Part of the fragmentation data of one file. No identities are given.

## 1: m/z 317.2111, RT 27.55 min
peak 107.0843 4 | peak 121.1008 6 | peak 131.0854 6 | peak 133.0920 4 | peak 135.1054 5 | peak 145.1012 6 | peak 147.1055 5 | peak 149.0985 7 | peak 159.1169 5 | peak 163.1118 6 | peak 171.1197 6 | peak 173.1327 5 | peak 197.1330 4 | peak 207.1227 5 | peak 215.1792 8 | peak 243.2033 12 | peak 253.1956 12 | peak 271.2055 23 | peak 272.2123 6 | peak 289.2165 7 | peak 299.2010 9 | peak 317.2115 100
